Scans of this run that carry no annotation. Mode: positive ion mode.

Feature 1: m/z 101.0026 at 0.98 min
m/z        Relative
---------------------
90.0210    65
97.1152    28
101.0016   999

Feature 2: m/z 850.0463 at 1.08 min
m/z        Relative
---------------------
136.0669   102
159.0233   143
245.9351   102
269.0971   139
286.9301   118
449.9570   122
563.9505   110
584.1698   126
655.9546   110
675.9836   135
752.3657   114
807.9930   999
808.9984   334
850.0477   306

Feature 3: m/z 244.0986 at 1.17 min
m/z        Relative
---------------------
79.0207    82
101.0586   82
120.0817   607
121.0764   82
137.0495   88
144.0016   76
161.1343   79
166.0636   282
166.0846   999
167.0930   118
178.9672   161
185.0579   88
205.1337   97
216.9540   125

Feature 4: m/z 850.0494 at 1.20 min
m/z        Relative
---------------------
137.0423   142
272.9769   96
319.9269   119
431.9399   108
447.9680   100
501.0003   100
596.4692   96
599.5052   188
641.8608   127
655.9714   246
710.8905   119
807.9948   999
809.0157   207
850.0538   311

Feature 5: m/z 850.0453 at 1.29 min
m/z        Relative
---------------------
176.9893   114
209.9507   87
266.9264   87
320.0963   95
578.1414   129
656.9559   144
675.9905   182
694.0164   136
732.3447   95
733.8370   87
808.0001   999
808.9968   257
809.1998   98
850.0421   973

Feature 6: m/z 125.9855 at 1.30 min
m/z        Relative
---------------------
81.0697    44
84.9595    999
99.0026    48
102.9698   229
120.9859   44

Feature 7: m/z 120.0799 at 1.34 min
m/z        Relative
---------------------
79.0136    87
84.9560    87
102.9688   83
102.9952   90
109.0201   76
120.0792   999

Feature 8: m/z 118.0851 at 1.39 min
m/z        Relative
---------------------
84.9602    60
98.9754    269
118.0852   999

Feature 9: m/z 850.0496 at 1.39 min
m/z        Relative
---------------------
215.0500   81
324.9299   61
341.9426   58
348.9704   63
385.7573   109
591.4009   61
675.9905   106
676.0386   61
746.7155   63
805.9150   89
808.0052   999
809.0049   225
810.0557   81
850.0562   296

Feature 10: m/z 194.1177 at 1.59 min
m/z        Relative
---------------------
102.9726   135
116.9847   139
124.1128   92
128.9876   85
135.0422   242
140.0325   160
152.9543   89
153.0010   121
166.0501   121
167.0016   124
171.9907   96
174.9845   75
188.9223   75
194.1190   999

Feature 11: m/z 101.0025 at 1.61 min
m/z        Relative
---------------------
88.0216    719
95.0062    115
96.0042    49
97.0279    59
101.0026   999

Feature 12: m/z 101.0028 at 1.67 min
m/z        Relative
---------------------
79.0210    200
88.0103    89
88.0229    132
90.9463    70
95.0108    149
97.0269    165
101.0032   999

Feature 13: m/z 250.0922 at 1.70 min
m/z        Relative
---------------------
123.0184   87
123.0533   103
136.0611   999
137.0583   107
155.0868   111
180.9862   142
186.9336   118
190.9240   83
193.9154   95
207.0134   87
234.9484   91
237.0409   87
239.2393   111
250.0905   766

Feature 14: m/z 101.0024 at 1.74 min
m/z        Relative
---------------------
79.0175    193
88.0226    200
97.0285    218
101.0022   999

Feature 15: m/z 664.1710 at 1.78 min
m/z        Relative
---------------------
136.0639   118
142.0847   77
177.0306   108
184.0941   127
231.0425   57
294.1056   109
373.9732   63
437.1516   495
438.1488   105
491.1665   116
566.1970   380
567.1940   156
568.1979   60
664.1724   999

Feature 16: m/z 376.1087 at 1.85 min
m/z        Relative
---------------------
136.0614   999
137.0543   49
145.0291   39
173.9864   43
228.0341   37
234.1286   40
245.0738   38
298.0984   617
299.0943   142
330.1255   41
330.1635   35
342.0818   38
349.8625   46
373.9680   39

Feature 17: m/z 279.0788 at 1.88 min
m/z        Relative
---------------------
86.0058    84
131.9927   66
132.0114   500
146.0267   122
148.0743   999
158.0598   84
160.0743   79
162.0347   69
174.0756   144
190.0317   151
191.0345   98
192.0509   135
277.1792   76
279.0765   833

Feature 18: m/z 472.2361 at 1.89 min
m/z        Relative
---------------------
129.1002   173
136.0581   177
143.1190   207
171.1069   298
199.1038   185
208.8234   158
285.0225   158
343.1977   234
352.2017   166
379.2030   151
408.2021   166
454.2311   411
470.2095   230
472.2417   999

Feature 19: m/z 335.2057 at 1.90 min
m/z        Relative
---------------------
77.9711    60
86.0971    110
143.1177   999
144.1190   120
171.1114   538
175.0757   70
202.8682   57
209.1416   53
212.1427   67
250.1525   470
254.1653   97
271.1657   65
277.1835   75
307.1856   67

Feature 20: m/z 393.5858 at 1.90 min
m/z        Relative
---------------------
129.1020   101
136.0603   999
148.0650   99
170.0697   93
206.0889   79
233.0815   71
243.0835   178
245.1134   160
245.1593   91
247.0835   81
321.0942   83
348.0665   608
349.0831   130
380.1894   81

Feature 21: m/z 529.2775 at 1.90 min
m/z        Relative
---------------------
84.0794    380
106.0481   999
129.1026   518
130.0466   375
230.1085   339
239.1055   303
411.1927   285
413.0593   404
438.7116   285
524.5352   547
524.7786   375
525.0255   844
526.9243   422
529.2812   399

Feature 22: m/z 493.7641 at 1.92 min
m/z        Relative
---------------------
86.0944    218
129.0639   200
129.1030   244
179.0501   351
187.1475   807
214.1892   211
370.6992   500
413.2443   773
413.7426   426
427.2383   999
427.7471   403
444.4835   263
492.1343   326
493.7682   744

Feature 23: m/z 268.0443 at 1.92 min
m/z        Relative
---------------------
115.0656   79
147.1843   79
154.0637   93
156.0807   186
157.0495   121
170.0971   79
171.1042   542
174.0379   79
189.0551   82
227.1515   95
230.0816   84
245.0410   112
253.0247   198
268.0434   999

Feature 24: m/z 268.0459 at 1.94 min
m/z        Relative
---------------------
110.0616   105
115.0555   90
156.0830   67
157.0997   94
163.0268   67
171.1024   618
189.0599   67
203.0784   79
210.0866   86
228.0256   41
253.0134   240
254.0203   82
256.0394   142
268.0483   999

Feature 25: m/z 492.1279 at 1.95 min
m/z        Relative
---------------------
76.0205    420
116.0169   203
136.0610   203
157.0205   203
162.0245   463
179.0456   618
180.0477   232
185.0483   338
289.1397   241
308.0932   999
363.0849   309
413.0614   256
481.2575   203
492.1272   879

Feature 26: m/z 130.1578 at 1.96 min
m/z        Relative
---------------------
88.9783    133
101.0230   109
112.0081   118
113.9616   95
118.9953   133
130.1591   999

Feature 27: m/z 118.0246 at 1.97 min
m/z        Relative
---------------------
100.0688   999

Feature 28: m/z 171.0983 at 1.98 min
m/z        Relative
---------------------
78.9911    141
79.0239    112
84.9580    141
95.1197    121
109.0795   145
130.9664   126
137.0291   141
148.0183   78
167.0119   141
171.0973   999

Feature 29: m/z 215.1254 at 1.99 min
m/z        Relative
---------------------
120.9415   188
131.0854   94
133.9277   77
134.0573   90
136.0761   86
139.0064   77
159.1192   86
169.1118   126
174.0094   106
175.8939   143
178.9156   73
182.9052   73
205.0080   77
215.1255   999

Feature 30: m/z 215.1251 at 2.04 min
m/z        Relative
---------------------
79.0220    118
91.0166    77
124.9718   101
145.9973   84
159.0068   81
174.0778   84
174.9515   111
191.9927   101
204.0498   131
209.0015   98
215.1261   999

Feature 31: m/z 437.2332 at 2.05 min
m/z        Relative
---------------------
86.0949    148
114.0518   91
120.0807   157
161.0929   91
244.1348   91
339.2345   122
362.7441   111
382.7746   97
389.2288   111
390.2668   94
393.9889   102
434.5174   125
434.8818   122
437.2367   999

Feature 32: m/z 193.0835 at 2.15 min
m/z        Relative
---------------------
101.0030   392
114.0168   149
117.9995   172
131.0135   202
133.1044   190
135.0031   149
150.0140   131
169.9685   291
170.0910   172
193.0799   999

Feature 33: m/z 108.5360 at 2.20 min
m/z        Relative
---------------------
77.0010    364
86.0050    999
87.0053    783
88.9498    391
95.0114    391
95.9753    459
96.0043    297
104.0162   580
104.0407   567
107.0237   567

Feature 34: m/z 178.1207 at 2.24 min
m/z        Relative
---------------------
91.0549    85
92.0583    77
101.0009   605
119.0476   166
120.9386   143
132.0043   73
134.9517   116
135.0211   85
136.9973   108
139.9539   81
153.9564   150
159.9737   85
172.9510   77
178.1226   999

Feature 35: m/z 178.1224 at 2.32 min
m/z        Relative
---------------------
101.0020   659
116.9987   143
118.0590   106
130.0673   131
135.1188   115
137.0785   115
149.0114   90
150.0651   160
152.9620   119
155.9854   180
166.0247   106
175.0722   102
176.0053   123
178.1188   999

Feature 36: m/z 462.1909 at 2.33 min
m/z        Relative
---------------------
84.0291    127
86.0951    164
110.0687   124
136.0541   124
155.1113   154
177.0287   516
230.1220   148
333.1443   181
348.6629   141
387.1504   144
444.0700   121
448.4064   137
460.1686   141
462.1900   999

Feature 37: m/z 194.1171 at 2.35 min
m/z        Relative
---------------------
80.9465    59
84.9560    48
114.0866   65
135.0430   178
142.0429   88
151.0080   96
152.1406   42
152.9319   82
152.9844   88
170.9544   57
170.9688   62
177.1747   88
191.0582   54
194.1191   999

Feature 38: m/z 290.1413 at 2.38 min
m/z        Relative
---------------------
135.0792   86
141.0728   137
151.1145   88
154.1245   99
212.1073   77
215.0180   71
230.1183   73
231.9225   69
244.1329   371
250.9024   69
258.1069   94
273.1207   90
288.1093   62
290.1429   999

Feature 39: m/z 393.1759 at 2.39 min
m/z        Relative
---------------------
81.0665    64
110.0164   61
110.0712   81
137.0455   999
138.0443   130
140.9699   79
158.9572   68
275.0258   86
313.0221   64
348.0664   75
357.0019   108
361.1550   140
390.7995   68
393.1754   810

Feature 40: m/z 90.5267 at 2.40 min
m/z        Relative
---------------------
79.0180    397
80.0336    161
87.0047    467
88.0236    999

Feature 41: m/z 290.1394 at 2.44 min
m/z        Relative
---------------------
87.0798    104
123.0225   104
151.0805   118
194.9924   180
212.1082   149
229.0727   114
230.9992   149
235.1192   107
243.0031   128
244.1340   111
249.0437   135
258.0999   107
273.1005   107
290.1409   999

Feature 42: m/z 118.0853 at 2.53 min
m/z        Relative
---------------------
76.9330    82
107.0146   106
108.0100   85
118.0854   999

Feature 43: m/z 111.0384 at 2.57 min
m/z        Relative
---------------------
83.0452    131
87.0050    999
88.0158    131
96.0078    242
98.0181    145
100.9821   126
105.0145   121
107.0084   126
108.0196   121

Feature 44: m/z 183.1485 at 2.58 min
m/z        Relative
---------------------
85.0665    90
97.9607    90
113.9633   178
123.0113   77
140.9510   74
141.9602   138
155.0461   98
156.1370   999
156.9768   95
157.1409   135
159.9647   178
160.9977   127
177.9760   162
183.1457   838

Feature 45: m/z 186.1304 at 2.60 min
m/z        Relative
---------------------
79.0210    125
107.0308   134
127.0935   220
144.0048   107
146.1082   139
147.9770   139
161.9978   130
162.9099   107
163.0096   103
163.1153   999
164.1163   372
181.1233   542
184.0105   103
186.1303   340

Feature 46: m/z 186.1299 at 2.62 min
m/z        Relative
---------------------
75.0451    115
89.0443    115
93.0415    122
113.9481   96
127.0947   237
128.0931   80
129.0907   103
145.1027   207
155.0551   111
160.0741   103
163.1131   999
164.1176   165
181.1209   214
181.9493   161

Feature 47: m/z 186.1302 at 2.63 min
m/z        Relative
---------------------
75.0246    96
99.0605    72
119.0867   118
120.0439   70
127.0921   142
131.0059   85
144.0439   64
145.1044   162
163.1132   999
164.1159   118
174.1967   68
181.1257   370
182.9920   68
186.1290   749

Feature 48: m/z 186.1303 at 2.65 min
m/z        Relative
---------------------
75.0256    129
84.9609    193
89.0399    153
99.1198    113
123.1205   98
127.0932   113
129.0787   92
142.1174   110
145.1023   322
157.0440   116
163.1143   999
164.1199   147
181.1232   518
186.1312   763

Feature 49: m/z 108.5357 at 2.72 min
m/z        Relative
---------------------
87.0045    999
90.9450    190
95.0108    769
96.0061    410
99.0082    290

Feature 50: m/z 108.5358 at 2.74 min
m/z        Relative
---------------------
97.5137    999
98.0140    257
98.5128    692
98.8200    67
99.1046    51
106.5168   873

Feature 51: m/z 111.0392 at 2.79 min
m/z        Relative
---------------------
77.9960    250
87.0038    841
88.0235    999
90.9479    142
96.0066    275
96.8911    166
97.0140    366
99.0105    891
100.0103   266
103.9013   216
107.0232   216

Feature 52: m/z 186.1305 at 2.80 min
m/z        Relative
---------------------
75.0275    79
93.0355    99
103.0547   62
109.0641   53
121.0675   104
127.0965   129
136.0884   53
145.1038   390
149.0145   58
155.0528   59
163.1130   999
181.1250   458
182.1382   53
186.1311   865

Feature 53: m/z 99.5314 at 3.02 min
m/z        Relative
---------------------
78.0017    300
87.0045    276
95.0090    260
95.0449    244
96.0080    999
97.8664    211

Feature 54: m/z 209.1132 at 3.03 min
m/z        Relative
---------------------
84.9565    89
101.0014   121
125.9878   92
134.0149   100
152.0705   121
154.0495   85
159.0046   85
169.0784   128
171.8933   103
180.9902   114
184.0002   96
185.0588   85
186.9187   114
209.1134   999

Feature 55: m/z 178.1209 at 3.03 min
m/z        Relative
---------------------
91.0560    46
92.0590    83
97.9874    125
99.0047    75
101.0017   999
117.9886   175
119.0478   196
121.0613   87
145.9925   117
148.0028   112
152.9653   96
178.1218   853

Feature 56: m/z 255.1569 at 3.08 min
m/z        Relative
---------------------
115.0574   126
139.0738   257
149.1327   130
151.1456   184
157.0167   139
175.1395   130
177.0043   184
194.9844   294
195.1381   999
196.1430   212
199.0988   188
212.9894   155
239.9319   126
255.1603   583

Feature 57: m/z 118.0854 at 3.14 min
m/z        Relative
---------------------
116.0196   72
118.0857   999

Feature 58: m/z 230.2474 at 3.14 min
m/z        Relative
---------------------
152.9434   65
153.0506   122
154.9373   122
154.9862   162
175.1149   81
177.0149   85
178.0124   114
185.0120   53
189.1116   89
199.0397   110
206.0205   93
211.1464   81
212.2376   256
230.2450   999

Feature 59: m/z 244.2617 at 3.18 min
m/z        Relative
---------------------
83.0847    69
137.9258   60
151.8902   77
159.0361   77
168.8492   69
180.9826   178
181.9887   66
198.9758   66
201.0386   74
205.0893   60
212.7527   71
217.1789   66
220.9945   96
244.2644   999

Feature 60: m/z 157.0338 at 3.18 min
m/z        Relative
---------------------
79.0197    999
106.9990   88
116.0023   88
125.9996   82
146.0097   107
146.9999   58
149.9671   74

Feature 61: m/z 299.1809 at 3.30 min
m/z        Relative
---------------------
86.0953    89
159.0086   65
162.9674   65
167.0853   75
195.1042   97
215.1418   70
224.0861   73
239.9947   89
246.9701   78
274.9793   73
278.1349   81
279.9796   92
297.2269   86
299.1839   999

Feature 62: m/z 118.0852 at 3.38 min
m/z        Relative
---------------------
79.0212    104
88.9376    85
90.9445    62
113.9616   75
118.0859   999

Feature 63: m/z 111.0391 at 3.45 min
m/z        Relative
---------------------
78.0002    164
87.0031    999
88.0030    148
96.0089    930
97.0058    180
97.0264    137
99.0122    486
99.9453    90
101.0329   180
107.0224   116
109.0383   174

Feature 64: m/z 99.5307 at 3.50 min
m/z        Relative
---------------------
79.0170    255
86.0060    218
87.0062    999
88.0177    165
90.9495    158
91.0244    210
95.0091    233
96.0065    496
97.0091    263

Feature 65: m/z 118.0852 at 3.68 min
m/z        Relative
---------------------
97.9952    53
110.0267   69
116.0056   137
118.0859   999

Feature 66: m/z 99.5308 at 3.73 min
m/z        Relative
---------------------
87.0031    999
88.0244    432
95.8930    203
96.0102    554
97.0293    904

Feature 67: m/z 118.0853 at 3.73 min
m/z        Relative
---------------------
89.9351    48
104.0135   194
109.0181   78
118.0848   999

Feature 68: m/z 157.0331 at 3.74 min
m/z        Relative
---------------------
79.0209    999
81.0203    62
90.9669    42
116.0072   201
125.0073   67
146.0051   270
147.0034   46
147.9037   28

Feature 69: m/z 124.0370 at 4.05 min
m/z        Relative
---------------------
88.0247    400
100.0316   652
113.9608   578
124.0360   999

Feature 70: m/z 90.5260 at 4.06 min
m/z        Relative
---------------------
76.5141    89
79.0157    92
85.5182    101
87.0024    215
88.0224    999

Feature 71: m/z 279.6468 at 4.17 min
m/z        Relative
---------------------
104.1056   510
112.9904   510
118.9189   276
124.9979   558
154.9415   469
158.0437   276
163.0149   510
184.0708   999
198.9701   331
210.9674   331
212.9760   310
228.9779   565
240.0969   620
252.1370   310

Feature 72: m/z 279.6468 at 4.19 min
m/z        Relative
---------------------
104.1080   253
105.1088   373
118.9209   365
130.9986   380
147.1125   276
149.0165   291
159.0018   253
167.0403   313
180.9557   395
184.0706   999
224.1078   261
228.9746   350
240.0931   291
240.9825   291

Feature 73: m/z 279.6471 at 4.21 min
m/z        Relative
---------------------
104.1016   767
112.9911   731
133.0630   856
149.0232   535
167.0522   874
193.0520   518
196.9511   571
198.9667   696
202.8785   571
215.0072   535
216.9780   945
219.1262   589
220.9356   660
240.0954   999

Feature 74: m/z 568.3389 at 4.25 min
m/z        Relative
---------------------
100.1129   76
104.1050   122
163.1072   85
184.0722   999
211.1482   78
385.2691   90
385.3060   78
387.2861   83
398.2784   80
507.2498   117
528.4976   83
545.4882   158
566.3220   198
568.3426   684

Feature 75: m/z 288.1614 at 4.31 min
m/z        Relative
---------------------
121.0065   340
167.0452   587
170.9550   330
184.0695   505
184.0890   330
185.0745   319
190.9601   299
227.1136   340
239.1061   299
240.1052   999
246.0921   371
247.0328   319
276.8682   350
286.2400   299

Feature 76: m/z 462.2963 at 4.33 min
m/z        Relative
---------------------
142.0251   45
173.0186   81
177.1604   48
198.0494   45
244.8939   44
287.1347   41
290.2810   105
308.2969   96
337.1760   64
349.8834   46
388.2668   111
389.2632   57
458.1714   46
462.2968   999

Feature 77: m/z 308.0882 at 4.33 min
m/z        Relative
---------------------
75.0273    278
81.0719    149
136.9728   243
154.9843   359
184.0749   295
233.0025   226
240.0984   389
248.9672   205
274.0844   260
285.0720   999
292.0964   162
303.0828   500
306.1610   171
306.2363   230

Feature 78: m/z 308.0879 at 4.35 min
m/z        Relative
---------------------
144.1363   160
184.0718   278
228.9812   155
231.9239   155
240.1111   260
248.9077   187
248.9700   137
266.9802   141
277.1515   210
285.0705   999
288.8267   224
303.0809   506
304.0829   297
308.0850   201

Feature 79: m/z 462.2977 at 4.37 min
m/z        Relative
---------------------
91.0471    102
136.9292   114
149.1008   164
164.0280   114
228.9781   111
247.2541   124
290.2829   739
291.2840   105
308.2854   254
388.2604   155
409.0683   99
444.3744   111
458.1517   118
462.2975   999

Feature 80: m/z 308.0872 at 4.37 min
m/z        Relative
---------------------
109.0986   84
121.0996   87
154.9843   154
167.0309   113
172.9497   136
264.9546   102
266.9812   212
268.1534   84
285.0750   999
286.1618   96
292.1053   151
299.0976   110
303.0812   200
308.0899   203

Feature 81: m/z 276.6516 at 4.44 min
m/z        Relative
---------------------
86.0958    580
99.9862    660
104.1066   580
106.0471   679
139.0269   719
149.0177   560
167.0439   540
179.1082   640
184.0678   679
228.9772   759
240.1112   999
246.9876   739
259.1340   719
263.3124   620

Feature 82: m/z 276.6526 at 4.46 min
m/z        Relative
---------------------
98.0876    266
109.0977   312
154.9414   367
163.0193   247
167.0451   321
184.0750   999
203.9731   257
216.9826   238
240.0980   376
244.0296   312
249.1106   422
254.9961   358
256.0047   376
267.9159   412

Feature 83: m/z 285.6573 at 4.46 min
m/z        Relative
---------------------
79.0247    562
124.9987   328
136.9272   390
152.9905   328
162.9421   874
169.0343   359
181.0278   312
184.0727   999
188.0848   343
244.9481   531
258.0400   343
268.1461   453
272.0134   375
278.9200   437

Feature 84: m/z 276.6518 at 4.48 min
m/z        Relative
---------------------
104.1073   999
133.1060   761
136.8946   737
148.0415   785
166.0269   785
179.1037   642
181.1233   761
183.8496   737
187.1413   690
215.9427   832
216.9757   880
228.9711   785
256.0012   975
267.2305   785

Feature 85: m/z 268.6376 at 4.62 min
m/z        Relative
---------------------
104.1058   392
105.1084   224
124.9998   216
149.0093   288
177.0188   248
180.9571   360
184.0734   999
205.0201   256
208.0086   400
221.1509   224
222.1454   216
225.1158   224
226.9355   368
258.8418   216

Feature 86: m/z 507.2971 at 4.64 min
m/z        Relative
---------------------
104.1057   486
184.0720   620
337.2728   187
363.2872   312
426.1388   192
439.4411   210
475.2072   459
476.2234   384
476.7665   388
477.2704   210
477.7692   196
485.7744   999
496.3484   450
504.3134   294

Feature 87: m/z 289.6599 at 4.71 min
m/z        Relative
---------------------
139.0332   618
154.9408   872
167.0428   581
170.9526   690
188.9288   563
188.9622   618
214.9388   527
240.0949   781
243.0212   545
244.9491   545
254.0179   581
256.0051   963
271.8719   599
280.1410   999

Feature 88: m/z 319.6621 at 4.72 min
m/z        Relative
---------------------
136.9293   259
139.0314   278
146.1048   231
162.9756   278
163.0174   527
198.9681   222
209.0152   222
224.0994   305
240.9873   490
242.0566   287
256.0663   564
290.1611   999
308.6641   250
317.6975   268

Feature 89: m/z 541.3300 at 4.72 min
m/z        Relative
---------------------
104.1078   746
146.9793   382
155.0028   164
184.0696   298
339.2899   268
357.3013   201
437.2609   144
475.2182   114
485.2616   999
486.2663   151
498.7272   107
510.0035   121
522.3568   107
541.3228   779

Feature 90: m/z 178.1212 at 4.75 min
m/z        Relative
---------------------
101.0027   458
119.0506   211
134.9545   97
135.9689   88
148.0043   110
149.0229   136
152.9660   97
155.9826   75
161.0787   66
178.1213   999

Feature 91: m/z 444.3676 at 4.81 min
m/z        Relative
---------------------
85.0325    73
86.0337    57
102.0559   55
133.0381   85
144.1032   96
199.1316   71
271.9196   57
364.3388   52
365.1710   59
404.2537   53
412.4919   53
433.2914   62
441.7523   53
444.3668   999

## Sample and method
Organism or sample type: Mus musculus
Mass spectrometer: maXis
Study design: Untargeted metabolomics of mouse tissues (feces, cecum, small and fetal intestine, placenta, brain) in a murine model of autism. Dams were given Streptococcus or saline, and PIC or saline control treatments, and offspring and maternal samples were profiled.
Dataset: CalTech murine model autism study
